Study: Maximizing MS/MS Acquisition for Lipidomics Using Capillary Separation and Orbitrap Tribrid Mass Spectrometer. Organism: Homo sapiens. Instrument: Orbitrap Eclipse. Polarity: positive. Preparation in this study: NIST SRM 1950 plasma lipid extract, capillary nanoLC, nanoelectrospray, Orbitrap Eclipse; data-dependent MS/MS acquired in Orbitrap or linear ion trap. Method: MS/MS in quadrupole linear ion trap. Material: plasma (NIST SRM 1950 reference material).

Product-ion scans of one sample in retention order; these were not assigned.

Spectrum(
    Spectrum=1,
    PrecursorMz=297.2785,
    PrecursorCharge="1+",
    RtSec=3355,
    peaks=[(227.0361,100),(225.0421,43),(54.9791,38),(81.0060,26),(226.0810,23),(56.9770,23),(280.9451,22),(91.0520,22),(72.9500,20),(83.0970,17),(282.9980,16),(69.0180,16),(75.0460,14),(228.9980,13),(93.0530,12),(279.0911,10),(70.9690,10),(199.0370,10),(87.0590,9),(123.0850,9),(111.0720,9),(85.0800,9),(237.1940,8),(94.9860,8),(138.9870,7),(99.0900,7),(133.0680,6),(227.7430,6)]
)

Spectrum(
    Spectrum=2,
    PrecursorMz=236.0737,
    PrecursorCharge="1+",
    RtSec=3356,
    peaks=[(219.0851,100),(57.0361,64),(140.9890,60),(180.1190,47),(95.0810,35),(179.1160,27),(58.0690,24),(102.0990,13),(105.0191,10),(158.9430,9),(76.9610,8),(135.0620,6),(176.1571,5),(58.9411,5),(218.2390,5),(119.0081,4),(136.1490,4),(146.9541,4)]
)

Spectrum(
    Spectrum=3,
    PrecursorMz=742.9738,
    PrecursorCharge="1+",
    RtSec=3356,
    peaks=[(537.8590,100),(510.9320,94),(619.9821,67),(411.7791,51),(453.8180,48),(495.8310,41),(426.7120,39),(524.9980,33),(383.8841,17),(184.0900,17),(577.7731,16),(468.9040,15),(399.8590,14),(425.7531,12),(469.2370,10),(483.8680,10),(469.6900,9),(454.3871,8),(482.7641,8),(536.8790,7),(440.8920,7),(542.8110,7),(498.8010,7),(483.1140,6),(382.9541,6),(426.1120,6),(572.8510,6),(468.0131,5)]
)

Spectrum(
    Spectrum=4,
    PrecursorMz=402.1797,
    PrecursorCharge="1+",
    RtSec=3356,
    peaks=[(226.1140,100),(99.0520,96),(295.9950,88),(225.1440,84),(239.9970,80),(222.1160,58),(221.0580,52),(239.0820,51),(299.9760,39),(171.1690,29),(149.0000,25),(128.9371,23),(295.0780,23),(314.0370,22),(91.0890,17),(166.9160,16),(73.0420,16),(185.0460,15),(150.0081,14),(227.0520,13),(168.1340,13),(227.9631,12),(298.9210,12),(157.0040,10),(313.2120,7),(299.2850,6),(81.1040,6),(361.1530,6)]
)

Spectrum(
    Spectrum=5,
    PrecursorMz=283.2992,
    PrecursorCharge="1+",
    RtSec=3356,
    peaks=[(142.0470,100),(88.0480,38),(54.9240,12),(57.0101,5)]
)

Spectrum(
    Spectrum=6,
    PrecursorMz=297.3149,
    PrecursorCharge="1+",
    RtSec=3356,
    peaks=[(227.0741,100),(57.0191,46),(224.9910,37),(91.1200,30),(68.9410,25),(73.0171,24),(54.9500,23),(97.1141,23),(71.0330,22),(229.0081,19),(226.2210,18),(83.0590,16),(93.0171,15),(95.1120,12),(85.0821,12),(282.9420,12),(139.0750,11),(121.0510,11),(133.0840,10),(81.0570,10),(281.0260,9),(199.0891,8),(125.0230,8),(181.1081,7),(135.0611,7),(225.7561,6),(153.0281,6),(137.0860,6)]
)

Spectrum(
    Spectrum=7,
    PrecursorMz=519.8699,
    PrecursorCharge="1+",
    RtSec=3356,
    peaks=[(477.8730,100),(495.6700,94),(477.4100,38),(166.9400,28),(416.3710,19),(496.2101,17),(502.2930,17),(299.1220,14),(393.8961,14),(183.8901,14),(460.0540,13),(72.9571,13),(299.8911,12),(494.9800,11),(503.0670,11),(435.7631,10),(221.0940,10),(304.2111,10),(451.2800,9),(359.8480,9),(168.0071,9),(240.8850,8),(281.9711,7),(368.1801,7),(344.9790,7),(365.3600,7),(223.0390,7),(149.8261,7)]
)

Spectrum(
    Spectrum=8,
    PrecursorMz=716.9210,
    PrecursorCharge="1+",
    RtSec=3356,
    peaks=[(511.8911,100),(385.8390,71),(469.8980,69),(515.8130,59),(579.9450,59),(427.7050,54),(606.9670,52),(442.7780,34),(543.8540,33),(484.9180,32),(428.0830,24),(468.8350,24),(357.8571,24),(516.7980,21),(426.7511,19),(522.9681,18),(401.6820,17),(399.9620,16),(510.9391,16),(537.9390,16),(564.7800,15),(441.6741,14),(566.0101,14),(532.8130,14),(442.4310,12),(551.9551,11),(550.7330,11),(497.8960,11)]
)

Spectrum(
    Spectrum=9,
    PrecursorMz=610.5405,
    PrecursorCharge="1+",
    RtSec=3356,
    peaks=[(355.0630,100),(298.9790,40),(239.1390,27),(91.0041,21),(311.2180,17),(575.4490,15),(166.9950,14),(373.0260,13),(468.7331,12),(221.1101,12),(285.0700,12),(489.2550,11),(510.8510,10),(511.2501,10),(592.5670,9),(542.8591,9),(426.9770,8),(504.7661,8),(421.1431,8),(339.2270,7),(565.4521,7),(73.0130,7),(149.0550,6),(180.9240,6),(382.2240,6),(321.4010,6),(81.0501,6),(401.0451,6)]
)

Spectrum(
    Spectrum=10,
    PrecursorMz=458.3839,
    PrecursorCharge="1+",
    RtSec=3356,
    peaks=[(127.1581,100),(203.0840,38),(356.7140,33),(181.1290,28),(358.7020,25),(88.0640,21),(384.8380,18),(402.2471,18),(398.4530,17),(199.1610,16),(357.2981,16),(416.7211,15),(102.0280,15),(356.3000,14),(305.0300,14),(217.1561,13),(88.9451,12),(450.2660,12),(185.1390,11),(70.9351,11),(221.8780,10),(57.0510,10),(226.0570,10),(360.7570,9),(398.8971,9),(267.2360,9),(311.3310,9),(137.0670,9)]
)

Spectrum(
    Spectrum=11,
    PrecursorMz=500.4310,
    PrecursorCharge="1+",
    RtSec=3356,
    peaks=[(74.0221,100),(102.1170,13),(75.0190,11),(159.1580,10),(445.8291,9),(265.2820,7),(459.1300,7),(202.1310,7),(478.0961,7),(284.9861,6),(56.0650,6),(227.2770,6),(301.0351,6),(483.4521,6),(245.1880,5),(395.2421,5),(137.0450,5),(348.2520,5),(403.6940,5),(381.2670,4),(131.0760,4),(313.1230,4),(174.9120,4)]
)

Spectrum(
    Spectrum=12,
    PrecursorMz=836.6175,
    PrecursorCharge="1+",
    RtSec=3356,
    peaks=[(183.9821,100),(654.6840,33),(185.1251,17),(146.9410,11),(778.8201,8),(778.4521,7),(549.8771,6),(563.4780,6),(528.6780,6),(564.2941,6),(564.6640,5),(635.3040,5),(368.2121,4),(775.4850,4)]
)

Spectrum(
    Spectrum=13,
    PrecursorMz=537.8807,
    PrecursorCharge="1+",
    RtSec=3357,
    peaks=[(411.9020,100),(301.0430,77),(299.0710,68),(495.8520,64),(384.0290,55),(411.4820,53),(537.8740,39),(453.7040,28),(417.0990,27),(300.2200,25),(454.0911,21),(149.0420,18),(382.7401,18),(477.7690,18),(481.7330,15),(223.0560,14),(167.0110,11),(505.1111,10),(151.0010,8),(360.7271,8),(411.0300,7),(280.8590,7),(282.3141,7),(299.7740,7),(369.8460,7),(282.7981,7),(224.9900,6),(361.0740,6)]
)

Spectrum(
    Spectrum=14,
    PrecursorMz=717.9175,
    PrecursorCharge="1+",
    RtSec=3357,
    peaks=[(428.7810,100),(386.7950,60),(581.0420,51),(607.9700,45),(512.7760,45),(523.8400,44),(470.7490,38),(495.7910,36),(566.0320,36),(513.2141,33),(544.8060,27),(516.7350,26),(356.7080,24),(443.9171,23),(400.7760,23),(485.9520,22),(358.9641,22),(471.1230,21),(442.6880,21),(484.7850,19),(402.6591,18),(479.8400,17),(593.9821,16),(538.9540,15),(553.1330,15),(401.8410,15),(566.7321,15),(443.5210,14)]
)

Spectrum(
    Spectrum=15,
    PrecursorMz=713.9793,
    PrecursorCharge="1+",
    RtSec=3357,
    peaks=[(424.7840,100),(382.7470,84),(466.8580,75),(576.9401,55),(509.0861,47),(481.8571,44),(508.7320,43),(604.0760,41),(354.9420,31),(512.9421,30),(397.7930,30),(439.7591,27),(589.9670,21),(540.7250,20),(493.7690,14),(562.7820,14),(398.7230,12),(440.8521,12),(541.0960,11),(513.5031,9),(396.9290,9),(561.9700,8),(535.7870,8),(477.7790,8),(519.7280,8),(397.4390,8),(398.3320,7),(470.8351,6)]
)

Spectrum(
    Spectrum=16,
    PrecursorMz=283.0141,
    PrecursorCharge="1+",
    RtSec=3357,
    peaks=[(142.0331,100),(88.0920,36),(54.9421,11)]
)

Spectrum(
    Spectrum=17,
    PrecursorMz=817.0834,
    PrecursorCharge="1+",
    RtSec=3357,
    peaks=[(551.9200,100),(184.0810,59),(383.9360,46),(550.8120,35),(757.2980,33),(483.7961,26),(525.1140,25),(509.8380,24),(467.7851,21),(509.0261,19),(185.0241,18),(524.7670,18),(537.0690,18),(425.7701,16),(556.8620,16),(525.9100,16),(584.0790,14),(484.1050,14),(423.9840,14),(425.2961,13),(86.0810,13),(415.0991,13),(552.5940,13),(149.0841,13),(482.7970,12),(538.8440,11),(409.7920,10),(536.7390,10)]
)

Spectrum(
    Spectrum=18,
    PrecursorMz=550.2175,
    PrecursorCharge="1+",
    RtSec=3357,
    peaks=[(384.8010,100),(426.8361,61),(468.8760,38),(510.9200,16),(357.0540,11),(383.6690,7),(222.0520,7),(240.1350,6),(239.0480,5),(223.0830,5),(221.1430,5),(241.0741,4)]
)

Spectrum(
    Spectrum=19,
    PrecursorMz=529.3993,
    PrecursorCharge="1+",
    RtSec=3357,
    peaks=[(184.1000,100),(104.0861,74),(102.0790,26),(511.5200,25),(103.1231,11),(85.9850,4)]
)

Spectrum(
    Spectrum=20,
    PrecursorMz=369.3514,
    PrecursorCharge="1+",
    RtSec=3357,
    peaks=[(129.0661,100),(110.9631,70),(285.0140,59),(357.8020,53),(101.0751,43),(147.0791,39),(73.0240,39),(71.0661,23),(355.1460,21),(56.9940,17),(268.9510,11),(301.0651,10),(148.9321,9),(167.0350,8),(299.0500,6),(168.9810,5),(83.0480,5),(150.9660,5),(54.9681,4)]
)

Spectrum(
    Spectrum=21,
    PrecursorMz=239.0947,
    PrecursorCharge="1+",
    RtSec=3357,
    peaks=[(222.0880,100),(73.0220,38),(142.0680,30),(90.9481,29),(194.0980,28),(92.0070,22),(158.1040,20),(97.0820,20),(56.9340,20),(44.9360,18),(183.9180,17),(121.0810,17),(110.9631,16),(147.0340,15),(68.9120,14),(180.0970,14),(121.9210,14),(82.9570,14),(73.9220,13),(164.0160,12),(141.0861,11),(125.1690,11),(203.9221,11),(138.1521,10),(196.1880,10),(194.9540,10),(99.9560,9),(128.0150,8)]
)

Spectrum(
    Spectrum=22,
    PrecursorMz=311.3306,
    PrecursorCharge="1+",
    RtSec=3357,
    peaks=[(239.0551,100),(221.0630,85),(225.0130,40),(73.0041,19),(91.0800,18),(56.9520,11),(83.0660,4)]
)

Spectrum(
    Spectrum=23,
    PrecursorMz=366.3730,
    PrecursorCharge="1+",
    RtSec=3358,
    peaks=[(56.9610,100),(101.1161,70),(59.0050,57),(97.0541,44),(142.0351,32),(331.0910,25),(177.1060,25),(348.2171,24),(88.0150,24),(68.9541,23),(70.9461,21),(95.0340,19),(349.1420,18),(110.9920,17),(80.9700,17),(84.9860,15),(303.2920,15),(284.2960,14),(187.1531,13),(165.8570,12),(352.7701,12),(115.1190,11),(264.0470,11),(205.2390,11),(132.9090,10),(323.7640,9),(157.1581,9),(117.0070,9)]
)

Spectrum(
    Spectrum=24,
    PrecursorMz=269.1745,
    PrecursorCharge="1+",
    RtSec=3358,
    peaks=[(99.0861,100),(54.9391,30),(56.9790,7),(81.0560,5),(83.0580,4)]
)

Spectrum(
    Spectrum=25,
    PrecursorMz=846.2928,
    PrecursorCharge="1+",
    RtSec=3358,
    peaks=[(239.0970,100),(221.0081,82),(295.2140,77),(298.8820,32),(369.0410,30),(787.4440,28),(148.9310,28),(226.8381,25),(225.0271,23),(83.1200,22),(549.4440,22),(429.8640,21),(520.3140,19),(312.9250,19),(90.8630,18),(358.9530,17),(780.4670,17),(450.0861,16),(663.5460,16),(674.2300,16),(197.1280,16),(605.9451,15),(184.1371,15),(541.3910,15),(426.1130,14),(678.9510,13),(484.8840,13),(186.8661,13)]
)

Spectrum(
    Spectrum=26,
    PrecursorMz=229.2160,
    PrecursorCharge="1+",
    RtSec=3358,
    peaks=[(100.0741,100),(69.0561,13),(114.0920,8),(115.1100,7),(54.9740,6),(88.0420,6),(151.0450,4)]
)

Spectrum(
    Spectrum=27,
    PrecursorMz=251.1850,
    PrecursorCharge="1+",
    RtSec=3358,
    peaks=[(234.1261,100),(58.9600,96),(235.1220,87),(196.0220,66),(56.9651,59),(59.9770,40),(150.0701,26),(100.8740,24),(95.1041,23),(206.0290,23),(121.0631,19),(191.0720,17),(148.9700,17),(191.9620,17),(164.1880,17),(224.0410,16),(98.9380,15),(89.0580,13),(168.1090,13),(166.0750,13),(179.9300,12),(147.0631,12),(208.1361,12),(110.9400,9),(81.0890,9),(153.9441,9),(209.2410,9),(135.9141,9)]
)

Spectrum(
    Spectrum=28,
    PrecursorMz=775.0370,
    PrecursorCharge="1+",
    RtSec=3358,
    peaks=[(315.3080,100),(509.8441,71),(314.2310,62),(714.9920,45),(577.8931,39),(425.7831,30),(541.8630,28),(467.8791,21),(513.5950,15),(482.7490,15),(590.9280,15),(551.9340,14),(604.9280,14),(508.9760,12),(383.7030,11),(399.6711,10),(514.8041,10),(542.2471,10),(471.8110,10),(426.9901,9),(356.0021,9),(775.0350,9),(398.7430,9),(540.8701,9),(441.8960,8),(454.7740,8),(582.8000,8),(514.0150,8)]
)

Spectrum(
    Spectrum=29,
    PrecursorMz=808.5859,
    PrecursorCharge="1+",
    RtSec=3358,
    peaks=[(184.0500,100),(625.6490,26),(808.5770,13),(146.9471,10),(749.5200,10),(86.0411,7)]
)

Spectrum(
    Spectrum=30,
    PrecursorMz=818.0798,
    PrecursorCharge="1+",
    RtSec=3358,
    peaks=[(552.9460,100),(426.8340,48),(468.9261,45),(384.8391,42),(525.7700,41),(511.0261,35),(527.0760,33),(758.2040,31),(183.9851,29),(399.7400,28),(484.7990,27),(578.8750,25),(584.8190,25),(537.9420,25),(495.8650,21),(799.8590,18),(510.6901,17),(524.5991,17),(683.9510,14),(457.9110,14),(356.7431,13),(621.7490,13),(532.0010,13),(758.6221,13),(513.0780,13),(121.0591,13),(479.7151,13),(757.8200,12)]
)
